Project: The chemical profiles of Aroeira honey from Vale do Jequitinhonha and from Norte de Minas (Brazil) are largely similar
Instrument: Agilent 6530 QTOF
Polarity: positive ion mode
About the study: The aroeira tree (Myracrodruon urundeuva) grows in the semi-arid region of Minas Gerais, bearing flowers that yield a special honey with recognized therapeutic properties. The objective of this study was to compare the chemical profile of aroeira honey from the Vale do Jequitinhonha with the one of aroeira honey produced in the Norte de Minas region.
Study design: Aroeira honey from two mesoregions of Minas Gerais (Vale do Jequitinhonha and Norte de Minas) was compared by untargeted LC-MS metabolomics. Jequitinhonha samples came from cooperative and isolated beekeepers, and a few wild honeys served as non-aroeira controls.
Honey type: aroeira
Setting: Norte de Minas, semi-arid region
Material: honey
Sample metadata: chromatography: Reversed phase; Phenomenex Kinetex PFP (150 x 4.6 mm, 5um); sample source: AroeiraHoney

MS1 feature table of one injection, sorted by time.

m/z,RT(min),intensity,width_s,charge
265.135,11.21,1.1e3,4,-
105.030,11.22,1.4e3,8,-
243.118,11.22,1.4e3,9,-
371.163,11.23,4.1e3,7,1
160.987,11.23,3.3e3,4,-
268.062,11.23,1.2e3,21,-
309.128,11.23,1.1e3,7,-
445.794,11.24,2.1e3,70,-
299.136,11.24,2.1e3,4,-
167.031,11.24,1.5e3,18,-
111.087,11.24,1.3e3,11,-
255.082,11.25,1.4e3,9,-
352.095,11.25,1.2e3,9,-
239.086,11.26,1.4e3,18,-
268.058,11.26,1.4e3,3,-
135.040,11.26,3.0e3,7,-
333.153,11.26,2.9e3,15,-
403.194,11.26,1.2e3,8,-
198.124,11.26,1.2e3,5,-
144.041,11.27,3.1e3,5,-
123.077,11.27,1.9e3,12,-
118.061,11.28,3.2e3,6,-
118.083,11.28,3.1e3,79,-
232.127,11.28,2.6e3,59,-
239.122,11.28,2.1e3,8,-
365.104,11.28,1.9e3,9,-
181.118,11.28,1.5e3,5,-
151.070,11.28,1.2e3,7,-
177.088,11.28,1.2e3,6,-
109.097,11.29,4.4e3,6,-
244.938,11.29,2.2e3,22,-
241.939,11.29,2.1e3,39,-
116.971,11.29,1.8e3,19,-
373.182,11.29,1.5e3,3,-
186.145,11.29,1.3e3,48,-
446.168,11.30,2.9e3,6,1
136.072,11.30,1.2e3,6,-
253.100,11.31,1.6e3,10,-
139.107,11.31,1.5e3,19,-
299.107,11.31,1.3e3,3,-
149.092,11.31,1.2e3,8,-
267.115,11.32,4.0e3,7,-
211.125,11.32,2.9e3,5,-
273.095,11.32,1.7e3,6,-
137.961,11.32,1.2e3,13,-
287.148,11.32,1.1e3,4,-
153.124,11.32,2.5e3,4,-
254.075,11.32,2.2e3,5,-
211.060,11.32,1.9e3,5,-
193.044,11.32,1.6e3,5,-
289.124,11.32,1.5e3,4,-
277.063,11.32,1.5e3,7,-
167.103,11.32,1.3e3,15,-
141.086,11.32,1.2e3,17,-
350.099,11.32,1.1e3,20,-
159.079,11.32,1.1e3,24,-
441.799,11.32,1.1e3,7,-
121.097,11.33,1.8e3,9,-
364.230,11.33,1.3e3,4,-
170.993,11.33,1.2e3,16,-
347.200,11.33,1.2e3,4,-
483.177,11.33,1.1e3,4,-
235.093,11.33,1.1e3,4,-
335.099,11.34,3.6e3,19,-
343.140,11.34,1.8e3,6,-
227.123,11.34,1.7e3,6,-
417.139,11.34,1.6e3,4,-
417.201,11.34,1.5e3,7,-
271.146,11.35,2.3e3,7,-
300.082,11.35,1.9e3,5,-
403.131,11.35,1.1e3,5,-
362.188,11.36,2.9e3,5,-
144.077,11.36,1.4e3,6,-
311.143,11.36,1.3e3,4,-
283.081,11.37,1.6e3,4,-
150.121,11.37,1.3e3,35,-
151.072,11.37,1.2e3,12,-
271.109,11.37,1.1e3,6,-
243.113,11.37,1.3e3,12,-
349.096,11.38,4.3e3,60,-
109.061,11.38,2.1e3,21,-
123.072,11.38,1.8e3,7,-
701.390,11.38,1.5e3,4,-
353.300,11.38,1.4e3,15,-
283.105,11.38,1.3e3,3,-
225.010,11.39,4.7e3,5,-
372.162,11.39,3.0e3,8,-
265.032,11.39,2.8e3,5,-
375.070,11.39,2.7e3,4,-
221.062,11.39,2.6e3,7,-
237.033,11.39,2.4e3,6,-
575.088,11.39,2.2e3,4,1
420.196,11.39,2.2e3,7,-
236.044,11.39,1.8e3,3,-
161.054,11.39,1.7e3,7,-
455.030,11.39,1.6e3,4,-
194.991,11.39,1.4e3,5,-
223.061,11.39,1.3e3,7,-
537.207,11.39,1.3e3,5,-
161.020,11.39,1.3e3,6,-
421.195,11.39,1.3e3,3,-
189.039,11.39,1.2e3,6,-
239.081,11.39,1.2e3,5,-
105.036,11.39,1.2e3,5,-
352.091,11.39,1.1e3,8,-
339.120,11.39,1.1e3,5,-
361.142,11.39,1.1e3,6,-
559.112,11.40,4.5e3,3,-
210.963,11.40,3.9e3,5,-
377.082,11.40,3.5e3,4,-
193.011,11.40,3.3e3,5,-
521.161,11.40,2.7e3,5,-
575.155,11.40,2.3e3,3,1
190.996,11.40,2.2e3,6,-
262.970,11.40,2.1e3,5,-
209.005,11.40,2.0e3,6,-
151.106,11.40,1.9e3,5,-
240.988,11.40,1.6e3,6,-
147.977,11.40,1.3e3,5,-
372.130,11.40,1.3e3,5,-
281.128,11.40,1.2e3,4,-
348.085,11.40,1.1e3,8,-
213.038,11.40,1.1e3,7,-
108.052,11.41,4.7e3,4,-
439.050,11.41,4.4e3,3,1
220.020,11.41,4.2e3,5,-
255.112,11.41,3.8e3,6,-
389.113,11.41,3.5e3,5,-
597.306,11.41,2.8e3,4,1
398.115,11.41,2.8e3,4,-
217.031,11.41,2.7e3,5,-
177.987,11.41,2.6e3,6,-
271.082,11.41,1.9e3,9,-
127.974,11.41,1.6e3,5,-
295.160,11.41,1.4e3,5,-
320.112,11.41,1.4e3,5,-
137.958,11.41,1.4e3,8,-
399.079,11.41,1.3e3,3,-
133.096,11.41,1.3e3,10,-
433.107,11.41,1.2e3,4,-
287.139,11.41,1.1e3,4,-
384.183,11.41,1.1e3,6,-
248.073,11.42,4.1e3,6,-
302.989,11.42,3.5e3,5,-
385.075,11.42,3.2e3,5,1
255.084,11.42,2.5e3,6,-
483.167,11.42,2.5e3,6,1
186.038,11.42,2.4e3,4,-
303.139,11.42,2.4e3,5,-
245.069,11.42,2.2e3,3,-
363.109,11.42,2.0e3,6,-
271.085,11.42,2.0e3,4,-
227.007,11.42,1.9e3,5,-
369.095,11.42,1.9e3,5,-
252.054,11.42,1.8e3,3,-
369.057,11.42,1.7e3,7,-
107.044,11.42,1.7e3,5,-
207.010,11.42,1.6e3,3,-
584.158,11.42,1.6e3,2,-
222.015,11.42,1.6e3,5,-
408.153,11.42,1.4e3,4,-
332.134,11.42,1.4e3,16,-
233.069,11.42,1.4e3,7,-
180.988,11.42,1.4e3,3,-
451.012,11.42,1.3e3,4,-
477.819,11.42,1.1e3,18,-
243.055,11.42,1.1e3,3,-
130.059,11.42,4.8e3,5,-
264.048,11.42,3.9e3,5,-
331.100,11.42,3.4e3,5,-
178.993,11.42,3.0e3,5,-
315.151,11.42,2.6e3,10,1
136.069,11.42,1.9e3,3,-
106.036,11.42,1.8e3,4,-
247.079,11.42,1.8e3,7,-
503.176,11.42,1.7e3,4,-
193.041,11.42,1.5e3,3,-
287.012,11.42,1.5e3,4,-
198.121,11.42,1.5e3,19,-
105.031,11.42,1.4e3,4,-
321.084,11.42,1.3e3,5,-
399.113,11.42,1.2e3,4,-
295.109,11.43,1.4e3,4,-
209.110,11.43,1.3e3,13,-
325.054,11.43,1.2e3,4,-
143.055,11.43,1.2e3,5,-
287.136,11.43,1.1e3,4,-
393.148,11.44,3.5e3,3,-
109.059,11.44,2.2e3,5,-
323.138,11.44,1.6e3,4,-
401.154,11.44,1.6e3,4,-
214.029,11.44,1.3e3,5,-
210.142,11.44,1.2e3,5,-
350.093,11.44,1.1e3,7,-
493.221,11.45,3.4e3,5,-
123.094,11.45,3.3e3,50,-
350.064,11.45,2.6e3,2,-
165.049,11.45,2.5e3,7,-
174.085,11.45,1.8e3,6,-
211.124,11.45,1.7e3,5,-
263.081,11.45,1.4e3,6,-
205.075,11.45,1.4e3,5,-
204.001,11.45,1.3e3,3,-
313.169,11.45,1.2e3,11,-
317.187,11.45,1.1e3,15,-
237.105,11.45,1.1e3,6,-
385.137,11.45,1.1e3,5,-
339.220,11.46,1.3e3,3,-
179.139,11.46,1.2e3,4,-
230.007,11.48,2.6e3,5,-
120.072,11.48,1.9e3,5,-
118.911,11.48,1.9e3,13,-
265.020,11.48,1.2e3,5,-
279.150,11.48,1.2e3,4,-
273.166,11.48,1.7e3,3,-
395.197,11.48,1.5e3,9,-
145.045,11.48,1.4e3,3,-
376.127,11.48,1.4e3,4,-
114.086,11.48,1.2e3,16,-
261.123,11.48,1.1e3,4,-
144.038,11.49,3.1e3,4,-
374.145,11.49,1.6e3,4,-
167.028,11.50,1.4e3,19,-
369.056,11.50,1.3e3,4,-
283.139,11.51,3.3e3,5,1
270.081,11.52,3.0e3,5,-
163.069,11.52,2.4e3,9,-
308.083,11.52,1.7e3,18,-
348.120,11.52,1.6e3,18,-
172.033,11.53,2.0e3,11,-
279.153,11.53,1.9e3,45,-
309.121,11.53,1.7e3,6,-
293.127,11.53,1.1e3,7,-
267.113,11.53,5.3e3,5,-
171.142,11.53,3.0e3,5,-
120.075,11.53,1.5e3,18,-
397.137,11.53,1.3e3,5,-
179.135,11.53,1.2e3,12,-
136.069,11.53,1.2e3,7,-
384.197,11.54,3.4e3,5,2
235.086,11.54,2.8e3,5,-
336.115,11.54,2.6e3,4,1
253.136,11.54,1.7e3,5,-
410.170,11.54,1.4e3,4,-
132.074,11.54,1.3e3,12,-
411.170,11.54,1.2e3,7,-
178.081,11.54,1.1e3,4,-
282.108,11.55,1.9e3,5,-
171.093,11.55,1.9e3,3,-
194.066,11.55,1.5e3,4,-
239.082,11.55,1.4e3,17,-
351.135,11.55,1.1e3,11,-
377.145,11.56,2.0e3,4,-
244.935,11.56,1.8e3,10,-
300.153,11.56,1.8e3,4,-
419.152,11.56,1.7e3,2,-
309.079,11.56,1.7e3,3,-
261.039,11.56,1.4e3,5,-
321.116,11.56,1.3e3,4,-
271.108,11.56,1.2e3,9,-
279.110,11.56,1.1e3,4,-
387.185,11.57,5.2e3,7,-
625.244,11.57,4.7e3,4,-
431.132,11.57,4.6e3,4,1
249.036,11.57,3.6e3,7,-
505.206,11.57,3.2e3,4,1
414.264,11.57,3.1e3,32,1
609.257,11.57,2.3e3,4,1
459.120,11.57,2.2e3,4,-
441.292,11.57,2.1e3,10,-
365.100,11.57,2.0e3,19,-
153.016,11.57,1.9e3,7,-
231.047,11.57,1.9e3,3,-
279.081,11.57,1.9e3,6,-
259.116,11.57,1.9e3,9,-
515.150,11.57,1.4e3,8,-
109.066,11.57,1.4e3,7,-
288.145,11.57,1.2e3,4,-
693.311,11.57,1.1e3,2,-
443.154,11.57,1.1e3,4,-
421.164,11.58,5.1e3,4,1
193.065,11.58,4.3e3,5,-
603.266,11.58,3.9e3,3,1
329.166,11.58,3.6e3,8,1
171.095,11.58,2.8e3,3,-
157.116,11.58,2.1e3,5,-
389.108,11.58,2.0e3,5,-
453.109,11.58,2.0e3,4,-
481.105,11.58,1.5e3,4,-
489.228,11.58,1.4e3,5,-
647.226,11.58,1.4e3,4,-
225.142,11.58,1.4e3,6,-
195.061,11.58,1.3e3,7,-
247.125,11.58,1.3e3,5,-
141.952,11.58,1.3e3,10,-
321.121,11.58,1.2e3,7,-
477.164,11.58,1.2e3,5,-
475.094,11.58,1.1e3,3,-
469.081,11.58,1.1e3,4,-
409.163,11.58,1.1e3,5,-
255.052,11.59,4.1e3,6,-
257.129,11.59,2.8e3,10,-
137.053,11.59,2.1e3,8,-
213.073,11.59,1.7e3,8,-
325.032,11.59,1.6e3,6,-
286.092,11.59,1.4e3,4,-
136.108,11.59,1.3e3,63,-
207.130,11.59,1.3e3,7,-
393.183,11.59,1.3e3,3,-
339.129,11.59,1.3e3,11,-
460.153,11.59,1.2e3,6,-
353.091,11.59,1.2e3,5,-
317.112,11.59,1.1e3,8,-
394.295,11.59,1.1e3,13,-
309.199,11.59,1.1e3,4,-
407.117,11.59,3.1e3,7,-
241.115,11.59,3.0e3,6,-
153.085,11.59,2.0e3,7,-
330.118,11.59,1.6e3,4,-
388.189,11.59,1.5e3,6,-
389.185,11.59,1.4e3,6,-
179.138,11.59,1.4e3,8,-
369.057,11.59,1.3e3,7,-
195.094,11.59,1.1e3,9,-
641.332,11.60,2.0e3,5,1
253.098,11.60,1.4e3,7,-
236.158,11.60,1.2e3,3,-
149.091,11.60,1.1e3,4,-
478.167,11.61,2.0e3,6,1
361.106,11.61,1.7e3,5,-
127.069,11.61,1.5e3,49,-
277.094,11.61,1.5e3,7,-
251.118,11.61,1.4e3,7,-
165.048,11.61,1.4e3,11,-
287.142,11.61,1.1e3,15,-
389.145,11.61,1.1e3,7,-
195.112,11.61,1.1e3,6,-
121.058,11.62,3.3e3,10,-
229.133,11.62,2.8e3,5,-
263.120,11.62,2.3e3,4,-
241.135,11.62,1.8e3,7,-
273.163,11.62,1.6e3,7,-
265.017,11.62,1.6e3,11,-
503.177,11.62,1.4e3,6,-
281.093,11.62,1.4e3,2,-
395.154,11.62,1.2e3,3,-
148.107,11.63,3.4e3,72,-
308.081,11.63,1.7e3,6,-
190.080,11.63,1.6e3,3,-
528.217,11.63,1.6e3,5,-
381.084,11.63,1.3e3,2,-
257.110,11.64,3.3e3,3,-
393.291,11.64,3.2e3,35,-
135.110,11.64,2.0e3,5,-
118.914,11.64,1.8e3,5,-
167.099,11.64,1.1e3,12,-
267.110,11.64,4.3e3,8,-
391.277,11.64,2.1e3,4,-
119.079,11.64,1.2e3,7,-
148.031,11.64,1.2e3,3,-
137.089,11.64,1.2e3,9,-
227.118,11.65,3.7e3,6,-
281.035,11.65,1.1e3,5,-
269.094,11.65,1.1e3,4,-
223.124,11.66,5.0e3,5,-
195.086,11.66,2.5e3,3,-
337.113,11.66,2.4e3,8,-
537.247,11.66,2.3e3,5,-
133.095,11.66,2.1e3,7,-
209.108,11.66,1.9e3,5,-
313.170,11.66,1.4e3,8,-
181.048,11.66,1.3e3,5,-
155.100,11.66,1.3e3,7,-
245.068,11.66,1.2e3,6,-
413.168,11.66,1.1e3,4,-
191.097,11.67,2.9e3,6,-
265.096,11.67,1.8e3,6,-
159.076,11.67,1.5e3,21,-
237.103,11.67,1.4e3,2,-
261.096,11.68,4.2e3,4,-
348.113,11.68,1.8e3,5,-
105.064,11.68,1.7e3,38,-
273.165,11.68,1.7e3,3,-
385.140,11.68,1.4e3,5,-
175.107,11.68,1.1e3,3,-
243.114,11.69,3.3e3,5,-
414.189,11.69,1.8e3,5,-
286.136,11.69,1.5e3,5,-
186.141,11.69,1.4e3,17,-
446.169,11.69,1.7e3,6,-
450.206,11.69,1.5e3,5,-
215.120,11.69,1.5e3,8,-
279.110,11.69,1.3e3,4,-
261.124,11.69,1.2e3,9,-
374.176,11.69,1.2e3,7,-
333.149,11.70,3.8e3,3,-
373.178,11.70,3.8e3,5,-
318.117,11.70,2.2e3,6,-
244.933,11.70,1.4e3,6,-
353.095,11.71,3.3e3,4,-
